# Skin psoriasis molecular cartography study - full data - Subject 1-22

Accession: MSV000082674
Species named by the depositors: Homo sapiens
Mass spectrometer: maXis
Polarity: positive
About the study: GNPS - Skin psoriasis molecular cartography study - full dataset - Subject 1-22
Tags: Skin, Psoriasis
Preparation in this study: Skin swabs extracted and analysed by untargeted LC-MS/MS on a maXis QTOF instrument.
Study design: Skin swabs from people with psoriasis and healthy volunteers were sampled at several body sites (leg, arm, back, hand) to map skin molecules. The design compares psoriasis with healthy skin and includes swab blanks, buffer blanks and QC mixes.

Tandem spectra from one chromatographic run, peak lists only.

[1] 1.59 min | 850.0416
808.9980, 41
808.0112, 100
764.7829, 41
755.8589, 37
696.9818, 33
675.9793, 38
592.8083, 23
551.1710, 25
548.9704, 29
533.0875, 32
501.0238, 33
471.9563, 28
460.9865, 29
451.9568, 44
450.8123, 23
442.9537, 30
391.9213, 44
320.9169, 49
319.9454, 51
248.9233, 52
234.9637, 33
175.9873, 46

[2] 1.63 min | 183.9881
176.9805, 30
165.0905, 20
163.0661, 39
161.9713, 19
160.9962, 24
160.9728, 53
159.9677, 100
156.1349, 29
153.0650, 31
151.0573, 20
148.9852, 25
141.9611, 76
140.1118, 27
140.0742, 29
125.9646, 34
125.0337, 20
114.9549, 31
113.9581, 28
109.1127, 28
101.0464, 31
97.9688, 29
78.9794, 24

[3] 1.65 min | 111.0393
111.0420, 71
108.0191, 100
103.0345, 22
102.0320, 71
99.0131, 84
88.0229, 97
87.0036, 51
86.0033, 8

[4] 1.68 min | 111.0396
111.0420, 77
108.9757, 24
100.0278, 81
99.0121, 100
97.0226, 23
96.0071, 66
91.0283, 64
87.0038, 67
81.9339, 59
77.9983, 63

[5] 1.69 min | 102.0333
97.0304, 27
88.0235, 100
86.0253, 12
84.9592, 17

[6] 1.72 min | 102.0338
97.0324, 58
89.0251, 55
88.0219, 100
79.0164, 68

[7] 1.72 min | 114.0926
114.0909, 100
113.0663, 29
113.0177, 26

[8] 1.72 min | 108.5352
98.6606, 10
98.5106, 100
97.5167, 54

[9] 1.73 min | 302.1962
302.1951, 100
283.1728, 54
265.1859, 61
237.1567, 37
229.8963, 35
226.8920, 31
195.8908, 5
102.0922, 30

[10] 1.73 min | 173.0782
173.0757, 100
164.9193, 5
157.0826, 59
155.1089, 55
132.0036, 30
131.9739, 47
128.0683, 54
128.0503, 43
126.9571, 29

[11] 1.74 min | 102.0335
97.0305, 42
88.0269, 69
79.0182, 100

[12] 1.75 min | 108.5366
106.5263, 57
100.3581, 20
98.5112, 100
97.5167, 47
96.0187, 40
90.9487, 42
89.5098, 38
86.5036, 34

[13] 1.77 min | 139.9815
139.9818, 100
123.0455, 25
120.9792, 28
114.0919, 34
113.9602, 6
102.9708, 39
100.0279, 33
97.0619, 24
96.8837, 35
84.9574, 29

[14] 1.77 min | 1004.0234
953.2598, 19
944.9941, 65
943.9921, 100
927.5646, 16
923.3192, 20
919.0474, 12
867.5860, 16
726.8166, 8
677.9682, 20
544.7730, 28
522.9380, 16
520.7037, 13
442.8663, 28

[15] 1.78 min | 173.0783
173.0795, 100
155.1008, 40
154.9919, 50
150.0158, 25
137.0904, 34
115.0963, 56

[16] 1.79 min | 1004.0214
973.5289, 7
970.7397, 16
970.4548, 14
970.3062, 8
970.2380, 10
958.0654, 25
946.7219, 4
944.9818, 30
943.9960, 100
923.0775, 10
922.2985, 9
884.7385, 26
848.1619, 30
840.2372, 23
790.6338, 20
789.9845, 35
709.1533, 11
639.7929, 27
223.9046, 22
175.0420, 34

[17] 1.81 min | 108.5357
100.0258, 70
99.0797, 20
90.9468, 100

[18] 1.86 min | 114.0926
114.1704, 9
114.0934, 100
113.9835, 34

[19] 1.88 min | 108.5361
100.3781, 9
99.0105, 20
98.5109, 100
90.9506, 22

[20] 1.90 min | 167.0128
151.1161, 82
151.0110, 53
149.9648, 45
149.0775, 56
148.9756, 74
148.9392, 63
143.9953, 45
130.9644, 69
126.0072, 81
125.9856, 100
98.9532, 52
84.9612, 45

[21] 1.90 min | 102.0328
97.0291, 92
79.1102, 37
79.0165, 100

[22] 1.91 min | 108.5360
97.0267, 44
96.0092, 100
89.9788, 17

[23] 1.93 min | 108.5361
98.5126, 100
90.9488, 41

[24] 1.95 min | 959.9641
959.9673, 100
957.9769, 23
950.2606, 17
916.2650, 35
915.9341, 18
899.2968, 32
862.0029, 32
795.2689, 37
669.0685, 36
528.5947, 5
480.6555, 25
313.9046, 46

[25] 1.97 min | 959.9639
959.9743, 100
957.9789, 12
950.0458, 6
888.6273, 17
866.6489, 12
829.9996, 7
820.5595, 19
817.9478, 16
811.0941, 14
766.6426, 11
747.0149, 25
666.9720, 13
659.9058, 17
631.3879, 19
601.9479, 5
528.8505, 21
498.7395, 16
469.9160, 9
336.9858, 18
223.1229, 11

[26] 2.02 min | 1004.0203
1000.9312, 18
986.0871, 20
945.9523, 25
945.0035, 56
943.9894, 100
939.1959, 19
913.8845, 31
899.6792, 26
896.6705, 42
882.9368, 24
855.0721, 29
836.8416, 43
754.9151, 39
711.7026, 26
641.9324, 40
626.1049, 22
574.8976, 31
516.9503, 41
468.8915, 18
466.5570, 34
465.7329, 30
269.1278, 23

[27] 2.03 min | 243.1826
243.1791, 100
238.9268, 27
220.9962, 27
207.1386, 27
202.1110, 34
193.1391, 67
181.0287, 9
177.9711, 26
113.1172, 34
102.0902, 32

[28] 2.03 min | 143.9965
143.9928, 100
126.9954, 83
125.9893, 70
120.0257, 64
103.0709, 98
99.0244, 94
98.9532, 86
84.9574, 92
79.0165, 98

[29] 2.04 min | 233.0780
233.0808, 100
217.1445, 29
217.1035, 19
215.0783, 17
211.9238, 8
210.1016, 40
191.1428, 15
111.0462, 26

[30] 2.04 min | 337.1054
337.1050, 100
334.9454, 20
319.2811, 39
296.9486, 58
279.0169, 44
243.0434, 52

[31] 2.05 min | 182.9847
177.9821, 63
165.0931, 72
160.9735, 43
159.9669, 100
158.9720, 35
156.1374, 73
149.9768, 31
143.9975, 43
141.9593, 40
141.0901, 58
136.9508, 48
132.9854, 42
125.0604, 26
124.0487, 47
113.9560, 48
112.9565, 34
109.1023, 43
100.9306, 45
99.0580, 39

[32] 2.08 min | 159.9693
141.9533, 57
131.9718, 100
114.9726, 70
112.9544, 35
97.9669, 20

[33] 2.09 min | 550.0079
540.0137, 35
531.4966, 40
528.1014, 30
527.4890, 35
526.9860, 100
525.1907, 45
523.8658, 34
521.8385, 39
503.1403, 28
471.8532, 26
389.0556, 24
362.9320, 34
342.9091, 36
338.9266, 46
328.9729, 38
322.8504, 43
299.8572, 35
247.9398, 46
246.9141, 39
244.9003, 39
133.9799, 45
115.9603, 68

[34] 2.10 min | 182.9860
179.9949, 22
177.9843, 9
167.1069, 31
165.0905, 27
159.9701, 100
144.0023, 20
143.9617, 17
142.9617, 21
141.9581, 31
141.9249, 20
120.0452, 41
113.9636, 29
111.0756, 15
97.9677, 29

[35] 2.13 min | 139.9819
139.9841, 100
121.8444, 22
121.0295, 35
120.9857, 16
84.9611, 6
82.0221, 26

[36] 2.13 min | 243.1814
243.1829, 100
227.1707, 10
225.1557, 15
224.0146, 13
220.9782, 11
207.1412, 9
200.9959, 7
161.1021, 8
145.0562, 9
131.0894, 2
123.1190, 14
111.9509, 13
102.0924, 21

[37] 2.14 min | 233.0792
233.0763, 100
217.1122, 31
174.1383, 23

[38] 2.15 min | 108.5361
98.5132, 100
97.5167, 41
83.0787, 4
77.9983, 27

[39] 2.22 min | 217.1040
217.1044, 100
201.1427, 42
200.1318, 36
182.0867, 30
176.9515, 44
176.0219, 54
171.1425, 26
155.0959, 49
149.9988, 43
125.0961, 26

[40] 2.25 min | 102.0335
97.0308, 61
88.0224, 100
79.0186, 45

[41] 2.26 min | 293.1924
293.1881, 94
278.1509, 33
277.1638, 33
270.9963, 37
265.1506, 39
251.1145, 30
243.1438, 100
228.1427, 48
207.0584, 25
202.1081, 31
193.1434, 35
162.0801, 28
123.9602, 14
102.0863, 42

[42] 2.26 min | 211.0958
195.1183, 41
149.0616, 98
148.1154, 44
136.0891, 11
133.0863, 64
107.0687, 100
97.9905, 36

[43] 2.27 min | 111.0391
100.0160, 100
99.0134, 88
90.9639, 23
88.0208, 88
87.0147, 18
87.0017, 82

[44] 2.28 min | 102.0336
97.0286, 21
88.0240, 100
83.0534, 18
79.0160, 41

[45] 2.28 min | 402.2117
402.2143, 100
398.9003, 20
354.1802, 6
348.9135, 20
348.0081, 12
339.1938, 36
315.3046, 22
246.9766, 25
237.1049, 19
232.0628, 21
204.1054, 26
202.1095, 70
194.9461, 26
181.0847, 27
179.0999, 27
106.0242, 25

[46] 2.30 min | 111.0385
100.0298, 100
99.0125, 54
97.8979, 14
96.0070, 54
91.9544, 51
88.0226, 44
87.0015, 56
79.0207, 66

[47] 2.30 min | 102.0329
97.0422, 64
97.0266, 63
88.0226, 45
86.1047, 33
79.0154, 100

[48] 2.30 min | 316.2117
316.2078, 100
301.1562, 18
279.1330, 21
260.8369, 14
255.1756, 29
175.1077, 31
149.0627, 66
135.0797, 19
125.0626, 30
123.1161, 21
102.0915, 34
89.0590, 9
86.0622, 28

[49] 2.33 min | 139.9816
139.9811, 100
120.9802, 47
84.9562, 61
82.0221, 46

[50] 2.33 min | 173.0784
173.0780, 100
150.0109, 26
149.9500, 28
142.0622, 37

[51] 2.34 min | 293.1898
293.1904, 46
277.1869, 10
275.2607, 8
275.1782, 7
242.1114, 10
239.1602, 8
233.0784, 9
229.1015, 5
209.0800, 7
207.1012, 5
206.1497, 11
202.1057, 29
194.1420, 13
193.1391, 100
190.1546, 6
184.1688, 10
180.9563, 10
145.0443, 11
139.1088, 12
124.1195, 9
123.1177, 11
102.0902, 22

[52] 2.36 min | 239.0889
163.0712, 71
117.0948, 76
108.0563, 82
105.0338, 62
97.1010, 100

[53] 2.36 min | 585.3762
585.3715, 100
546.9606, 38
544.1005, 24
511.9360, 26
500.9175, 25
487.7596, 22
468.8955, 40
468.3447, 32
467.3428, 26
462.0034, 28
456.8348, 16
455.9854, 17
426.2821, 23
385.2652, 25
378.8461, 17
353.0400, 25
313.0213, 28
284.1879, 25
275.0167, 24
203.1041, 27
202.1072, 35
102.0923, 25

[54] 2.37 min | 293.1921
293.1908, 100
285.1839, 16
251.9501, 9
250.2239, 11
245.7192, 4
244.2723, 19
239.1480, 4
236.0104, 11
229.0775, 13
228.1187, 10
226.9163, 5
208.1268, 18
206.1441, 17
203.1041, 13
202.1957, 3
202.1048, 45
202.0572, 18
193.1423, 22
181.0019, 7
145.0475, 36
123.1184, 14
102.0918, 30

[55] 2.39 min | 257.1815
257.1829, 51
241.1228, 33
240.1329, 35
235.0251, 34
223.1351, 27
221.1115, 33
218.0391, 29
206.9327, 26
202.1070, 60
193.1391, 100
185.1739, 43
184.1690, 29
170.0728, 51
165.0932, 56
145.0444, 30
134.0905, 40
124.1153, 35
123.1189, 34
103.0709, 28
102.0944, 28
82.0006, 33
80.9723, 28

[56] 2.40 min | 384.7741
384.7724, 100
367.2702, 14
367.2016, 15
341.0235, 9
284.1878, 17
205.0182, 25
202.1082, 21
123.1405, 19
102.0964, 39

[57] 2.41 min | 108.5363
107.0276, 44
103.9163, 34
98.0181, 45
96.0072, 100
95.9936, 45
94.9698, 34
87.0073, 11

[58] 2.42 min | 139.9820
139.9818, 100
120.9797, 25
116.9688, 69
109.0111, 62
98.9592, 35
89.0610, 38
84.9584, 44

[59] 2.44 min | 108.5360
99.9504, 34
99.0007, 21
98.0122, 100
88.0228, 65

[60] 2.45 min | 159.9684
159.9690, 100
141.9578, 35
131.9765, 34
125.9603, 45
100.9327, 40

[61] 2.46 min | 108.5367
98.6450, 5
98.5799, 5
98.5121, 100
97.5130, 32
94.1406, 15

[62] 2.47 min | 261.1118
261.1152, 100
235.0160, 42
228.1249, 45
227.1561, 42
160.9661, 62
132.9856, 29
90.9356, 54

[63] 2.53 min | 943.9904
943.9962, 100
941.4635, 9
931.0923, 4
920.2417, 9
819.4220, 14
816.8405, 4
812.9192, 12
697.0774, 10
650.7363, 7
603.1784, 11
584.8787, 12
511.6980, 8
463.8814, 11
446.2282, 8
336.8366, 14
